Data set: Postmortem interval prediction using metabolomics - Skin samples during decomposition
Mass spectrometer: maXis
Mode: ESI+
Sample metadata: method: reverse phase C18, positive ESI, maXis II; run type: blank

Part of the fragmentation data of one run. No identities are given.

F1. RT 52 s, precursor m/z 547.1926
m/z;intensidade
233.080;12
337.103;100
338.108;16

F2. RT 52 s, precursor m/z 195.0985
m/z;intensidade
158.054;4
195.098;100

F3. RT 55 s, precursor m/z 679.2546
m/z;intensidade
337.105;57
338.105;8
365.049;4
365.136;100
366.128;24

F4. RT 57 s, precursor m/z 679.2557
m/z;intensidade
337.102;67
338.101;8
365.135;100
366.142;21

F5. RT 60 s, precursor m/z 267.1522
m/z;intensidade
95.083;17
109.099;14
128.108;14
141.057;16
161.974;15
207.066;18
215.027;17
245.041;26
249.138;26
267.153;100

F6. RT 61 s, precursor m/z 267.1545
m/z;intensidade
113.133;9
115.065;14
197.001;8
205.194;12
229.040;8
243.009;8
245.034;10
247.229;15
262.068;12
267.153;100

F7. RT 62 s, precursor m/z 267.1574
m/z;intensidade
125.076;70
127.106;43
160.990;48
175.068;56
202.014;69
245.039;48
247.083;73
249.145;100
260.953;41
261.066;46

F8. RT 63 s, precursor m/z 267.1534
m/z;intensidade
105.033;43
109.096;58
133.075;52
198.011;48
207.139;50
215.044;59
227.009;46
245.050;100
249.140;84
249.182;73

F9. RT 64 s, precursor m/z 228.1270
m/z;intensidade
93.072;20
95.047;15
105.028;39
117.055;15
121.097;12
149.064;66
156.095;19
179.002;12
209.142;11
211.095;100

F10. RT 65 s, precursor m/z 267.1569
m/z;intensidade
205.193;80
222.192;90
229.077;78
236.057;65
245.035;66
247.225;100
248.227;72
251.199;88
265.119;69
265.239;76

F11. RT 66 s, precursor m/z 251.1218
m/z;intensidade
80.949;28
107.088;21
167.033;17
181.136;8
205.238;5
211.061;32
221.080;20
247.069;7
251.125;100

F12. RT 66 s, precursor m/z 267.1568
m/z;intensidade
203.103;12
215.016;14
220.028;14
221.195;12
244.002;16
245.039;40
247.066;11
248.128;16
251.212;12
267.156;100
